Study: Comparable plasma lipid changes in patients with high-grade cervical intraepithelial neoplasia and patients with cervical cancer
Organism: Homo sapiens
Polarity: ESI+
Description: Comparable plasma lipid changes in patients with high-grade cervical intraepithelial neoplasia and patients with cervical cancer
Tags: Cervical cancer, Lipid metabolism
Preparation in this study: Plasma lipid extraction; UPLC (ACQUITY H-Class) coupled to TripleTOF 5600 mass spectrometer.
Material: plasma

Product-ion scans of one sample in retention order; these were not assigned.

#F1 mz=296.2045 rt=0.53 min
strong (>30%): 296.208 296.201 279.178 279.169 279.164 279.159 279.152 205.089 205.083 149.022

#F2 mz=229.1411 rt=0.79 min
strong (>30%): 229.142
medium (5-30%): 197.114 146.914 64.978

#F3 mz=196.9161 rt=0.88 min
strong (>30%): 196.920 196.914
medium (5-30%): 155.086 155.075 152.920 113.041 113.033 81.074

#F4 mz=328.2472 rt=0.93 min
strong (>30%): 328.251 328.244
medium (5-30%): 311.257 252.005 250.999

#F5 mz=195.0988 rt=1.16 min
strong (>30%): 195.098 177.978 133.080 89.060
medium (5-30%): 163.043 139.109 136.040 135.110 82.066 59.064

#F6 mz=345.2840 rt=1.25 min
strong (>30%): 345.282
medium (5-30%): 328.210 328.197 328.074 328.015 263.021 262.978

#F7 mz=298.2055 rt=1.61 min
strong (>30%): 266.258 266.253 256.971 256.962 256.957 256.953 248.249
medium (5-30%): 298.203 282.054 266.239 248.238

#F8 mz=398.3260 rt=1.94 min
strong (>30%): 398.331
medium (5-30%): 313.025 269.171 268.307 233.122 224.128 221.009 209.910 193.126 171.139 149.020 85.030 60.082 59.064

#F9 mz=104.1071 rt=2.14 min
strong (>30%): 104.109 104.105
medium (5-30%): 60.080 58.071
weak (<5%): 86.067 62.087 62.079 62.063 60.091 60.057 58.064

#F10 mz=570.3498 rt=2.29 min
strong (>30%): 570.357 570.344 553.431
medium (5-30%): 512.340

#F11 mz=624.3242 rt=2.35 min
strong (>30%): 624.324 542.326
medium (5-30%): 593.289 564.303 542.336 542.316 461.206

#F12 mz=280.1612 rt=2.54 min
strong (>30%): 280.161 206.093 206.087 206.083 150.025 149.023
medium (5-30%): 206.079 205.089 205.085 205.079 150.036 150.032
